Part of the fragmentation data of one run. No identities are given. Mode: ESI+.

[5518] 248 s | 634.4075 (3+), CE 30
Mass:
860.557,860.053,476.817,476.318,376.269,375.764,202.108,185.077,184.169,184.073
norm. int.:
0.07,0.08,0.15,0.12,0.08,0.08,0.11,0.16,0.11,1.00

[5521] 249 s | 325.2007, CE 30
Mass:
314.873,169.086,163.174,123.081,84.951
norm. int.:
0.80,0.84,0.70,1.00,0.69

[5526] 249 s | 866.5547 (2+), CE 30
Mass:
866.556,759.496,385.269,298.201,285.181,216.123,202.107,184.169,184.073,166.159
norm. int.:
1.00,0.13,0.14,0.17,0.19,0.55,0.22,0.32,0.27,0.17

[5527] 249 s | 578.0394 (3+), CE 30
Mass:
578.040,507.001,506.664,485.283,391.744,334.728,284.683,284.185,216.123,202.108
norm. int.:
1.00,0.41,0.39,0.37,0.31,0.46,0.29,0.25,0.67,0.50

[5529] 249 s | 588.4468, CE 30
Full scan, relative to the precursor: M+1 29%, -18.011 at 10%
Mass:
162.869,112.991,88.112
norm. int.:
0.13,0.13,1.00

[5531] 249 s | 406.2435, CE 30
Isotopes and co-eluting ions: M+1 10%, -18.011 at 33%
Mass:
142.074,97.065,88.112
norm. int.:
0.56,0.75,1.00

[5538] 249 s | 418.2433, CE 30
Mass:
158.798,121.101,88.112,74.097,63.983
norm. int.:
0.36,0.41,1.00,0.56,0.33

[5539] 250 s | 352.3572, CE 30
Mass:
352.359,340.197,310.312,277.050,248.213,113.060,109.101,100.883,99.082,69.070
norm. int.:
1.00,0.18,0.29,0.17,0.18,0.22,0.24,0.16,0.14,0.19

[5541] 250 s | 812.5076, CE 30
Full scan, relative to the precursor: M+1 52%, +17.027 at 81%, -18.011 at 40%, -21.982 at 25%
Mass:
812.512,185.076,184.073,86.097
norm. int.:
0.04,0.04,1.00,0.04

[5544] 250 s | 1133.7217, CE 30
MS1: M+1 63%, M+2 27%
Mass:
1133.721,1051.643,768.461,567.364,485.285,367.259,285.180,202.107,166.159,123.116
norm. int.:
1.00,0.38,0.06,0.06,0.08,0.06,0.13,0.12,0.13,0.07

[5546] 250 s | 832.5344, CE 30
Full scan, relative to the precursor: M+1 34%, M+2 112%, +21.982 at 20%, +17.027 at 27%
Mass:
185.077,184.073
norm. int.:
0.04,1.00

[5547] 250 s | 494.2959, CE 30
Mass:
203.090,170.183,123.117,123.080,105.012,88.112,59.060
norm. int.:
0.68,0.74,0.74,0.88,0.79,0.85,1.00

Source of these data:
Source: Caenorhabditis elegans
MS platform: Thermo Orbitrap ID-X Tribrid
Sample: medium: NGM plates with OP50, 51 mM NaCl; material: whole worms (day 1 adults); genotype: osm-8(dr170) mutant; time: day 1 adult; method: positive mode lipidomics, C18; chromatography: Reversed phase; Thermo Accucore Vanquish C18+ UHPLC (100 x 2.1mm, 1.5um)
Project: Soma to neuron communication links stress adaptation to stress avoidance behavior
